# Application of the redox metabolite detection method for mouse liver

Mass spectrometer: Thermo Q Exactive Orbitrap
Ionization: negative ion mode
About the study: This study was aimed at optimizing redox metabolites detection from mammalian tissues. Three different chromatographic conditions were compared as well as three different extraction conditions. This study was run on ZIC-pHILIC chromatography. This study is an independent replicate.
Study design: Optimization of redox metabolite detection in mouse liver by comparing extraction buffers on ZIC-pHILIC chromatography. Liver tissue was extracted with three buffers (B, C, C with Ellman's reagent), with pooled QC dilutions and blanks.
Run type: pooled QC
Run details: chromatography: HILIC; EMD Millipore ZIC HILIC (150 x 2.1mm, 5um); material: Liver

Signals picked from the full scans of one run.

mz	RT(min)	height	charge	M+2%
276.987	9.88	2.1e4	-	-
501.217	9.88	2.0e4	-	-
304.044	9.90	3.2e4	-	-
526.086	9.90	2.0e4	-	-
446.034	9.90	1.5e5	1	-
226.964	9.90	1.0e5	-	-
354.073	9.90	9.2e4	1	-
300.049	9.90	8.7e4	-	-
212.963	9.90	8.3e4	-	-
402.987	9.90	7.8e4	-	-
171.013	9.90	6.7e4	-	-
131.083	9.90	5.9e4	-	-
304.115	9.90	5.3e4	-	-
345.024	9.90	5.1e4	-	-
141.092	9.90	4.7e4	-	-
272.955	9.90	3.9e4	-	-
254.963	9.90	3.8e4	-	-
170.997	9.90	3.6e4	-	-
241.145	9.90	3.2e4	-	-
366.966	9.90	3.0e4	-	-
548.068	9.90	3.0e4	-	-
123.009	9.90	2.9e4	-	-
513.123	9.90	2.6e4	-	-
459.045	9.90	2.0e4	-	-
96.009	9.90	2.0e4	-	-
127.051	9.90	2.0e4	-	-
570.052	9.90	1.9e4	-	-
127.999	9.90	1.8e4	-	-
248.946	9.92	4.1e4	-	-
242.221	9.92	2.3e4	-	-
331.126	9.92	2.0e4	-	-
257.982	9.93	1.4e5	-	-
286.060	9.93	1.1e5	-	-
537.016	9.93	7.5e4	1	-
152.989	9.93	7.3e4	-	-
351.057	9.93	6.1e4	-	-
332.062	9.93	5.2e4	-	-
375.038	9.93	4.5e4	-	-
408.966	9.93	4.3e4	-	-
149.097	9.93	3.9e4	-	-
174.089	9.93	3.8e4	-	-
274.980	9.93	3.4e4	-	-
351.006	9.93	3.4e4	-	-
207.015	9.93	3.4e4	-	-
152.996	9.93	2.9e4	-	-
338.963	9.93	2.8e4	-	-
259.977	9.93	2.6e4	-	-
572.001	9.93	2.4e4	-	-
256.970	9.93	2.2e4	-	-
249.171	9.93	2.1e4	-	-
384.977	9.93	2.0e4	-	-
580.981	9.93	2.0e4	-	-
245.971	9.95	3.0e4	-	-
344.024	9.95	1.0e5	-	-
401.026	9.95	8.9e4	-	-
171.000	9.95	6.2e4	-	-
210.986	9.95	4.3e4	-	-
559.000	9.95	4.2e4	-	-
208.962	9.95	3.9e4	-	-
93.019	9.95	3.8e4	-	-
233.191	9.95	2.1e4	-	-
380.967	9.97	3.1e4	-	-
323.014	9.97	2.0e4	-	-
252.955	9.97	1.8e4	-	-
427.027	9.98	1.1e5	-	-
386.985	9.98	9.7e4	-	-
391.033	9.98	6.6e4	-	-
214.970	9.98	6.1e4	-	-
409.044	9.98	5.9e4	-	-
211.001	9.98	5.8e4	-	-
200.174	9.98	4.9e4	-	-
423.008	9.98	4.0e4	-	-
221.182	9.98	3.2e4	-	-
402.949	9.98	3.1e4	-	-
371.020	9.98	2.9e4	-	-
232.968	9.98	2.8e4	-	-
341.026	9.98	2.6e4	-	-
151.077	9.98	2.3e4	-	-
239.140	9.98	2.2e4	-	-
165.997	9.98	2.1e4	-	-
539.006	9.98	2.0e4	-	-
424.931	9.98	1.9e4	-	-
366.006	9.98	1.8e4	-	-
620.021	10.00	3.9e4	-	-
466.003	10.00	3.8e4	1	-
337.056	10.00	1.9e4	-	-
495.042	10.01	1.5e5	1	-
232.981	10.01	9.9e4	-	-
98.025	10.01	6.3e4	-	-
401.058	10.01	5.2e4	-	-
111.020	10.01	4.3e4	-	-
385.016	10.01	3.6e4	-	-
290.967	10.01	3.2e4	-	-
199.134	10.01	3.1e4	-	-
133.066	10.01	2.2e4	-	-
94.030	10.01	2.1e4	-	-
218.031	10.01	2.0e4	-	-
372.971	10.01	2.0e4	-	-
105.056	10.01	1.9e4	-	-
430.949	10.01	1.8e4	-	-
598.037	10.02	2.4e4	-	-
448.005	10.04	8.5e4	-	-
131.071	10.04	3.4e4	-	-
347.060	10.04	2.6e4	-	-
469.986	10.04	2.5e4	-	-
133.014	10.04	2.5e4	-	-
346.977	10.04	2.3e4	-	-
210.034	10.04	2.3e4	-	-
257.240	10.04	2.2e4	-	-
116.035	10.04	2.2e4	-	-
223.077	10.04	2.1e4	-	-
368.958	10.04	1.9e4	-	-
314.918	10.04	1.8e4	-	-
303.035	10.06	6.3e4	-	-
517.024	10.06	3.0e4	-	-
273.038	10.06	2.1e4	-	-
73.030	10.08	1.4e5	-	-
385.063	10.08	1.1e5	-	-
257.982	10.08	9.6e4	-	-
96.978	10.08	9.2e4	-	-
383.047	10.08	7.5e4	-	-
515.056	10.08	6.8e4	-	-
286.060	10.08	6.5e4	-	-
332.063	10.08	4.1e4	-	-
570.999	10.08	3.1e4	-	-
294.994	10.08	2.9e4	-	-
253.002	10.08	2.3e4	-	-
401.006	10.08	2.2e4	-	-
313.004	10.08	2.1e4	-	-
90.028	10.08	1.9e4	-	-
557.082	10.08	1.9e4	-	-
345.011	10.11	1.8e5	1	-
428.027	10.11	9.7e4	1	-
164.057	10.11	7.6e4	-	-
366.993	10.11	7.0e4	-	-
390.982	10.11	6.5e4	1	-
357.104	10.11	5.7e4	-	-
111.020	10.11	5.4e4	-	-
280.023	10.11	5.1e4	-	-
533.066	10.11	2.5e4	-	-
225.049	10.11	2.5e4	-	-
230.022	10.11	2.2e4	-	-
141.056	10.11	2.0e4	-	-
672.022	10.13	2.5e4	-	-
203.068	10.15	7.2e4	-	-
168.991	10.15	5.9e4	-	-
650.041	10.15	5.5e4	1	-
185.057	10.15	5.4e4	-	-
166.041	10.15	3.5e4	-	-
247.049	10.15	2.7e4	-	-
533.136	10.15	2.4e4	-	-
318.966	10.15	2.4e4	-	-
400.969	10.15	1.8e4	-	-
388.974	10.15	1.8e4	-	-
487.100	10.17	1.4e5	1	-
628.059	10.17	1.4e5	1	-
303.536	10.17	1.8e4	-	-
306.985	10.19	7.9e4	-	-
252.994	10.19	4.5e4	-	-
130.087	10.19	4.5e4	-	-
130.999	10.19	4.1e4	-	-
93.019	10.19	3.3e4	-	-
405.029	10.19	3.3e4	-	-
509.082	10.19	3.2e4	-	-
211.134	10.19	2.6e4	-	-
281.028	10.19	2.2e4	-	-
262.153	10.19	2.0e4	-	-
149.061	10.19	2.0e4	-	-
442.963	10.21	2.1e4	-	-
155.071	10.22	3.2e4	-	-
380.047	10.22	2.7e4	-	-
343.029	10.22	2.2e4	-	-
246.977	10.22	2.2e4	-	-
141.019	10.22	1.9e4	-	-
286.970	10.22	1.8e4	-	-
423.040	10.22	1.8e4	-	-
152.981	10.26	1.4e5	-	-
192.973	10.26	7.2e4	-	-
221.182	10.26	2.9e4	-	-
258.038	10.26	2.8e4	-	-
298.938	10.26	2.6e4	-	-
220.936	10.26	2.2e4	-	-
213.002	10.30	4.7e4	-	-
234.984	10.30	1.8e4	-	-
222.915	10.33	1.3e5	-	-
306.986	10.33	1.0e5	-	-
124.007	10.33	9.0e4	-	-
503.055	10.33	4.9e4	-	-
298.914	10.33	2.7e4	-	-
320.896	10.33	2.2e4	-	-
312.902	10.33	2.0e4	-	-
269.212	10.33	1.9e4	-	-
369.022	10.37	1.6e5	1	-
180.958	10.37	4.9e4	-	-
328.880	10.37	3.5e4	-	-
267.073	10.37	3.3e4	-	-
174.955	10.37	2.5e4	-	-
140.035	10.37	2.2e4	-	-
163.040	10.37	1.9e4	-	-
262.908	10.39	5.9e4	-	-
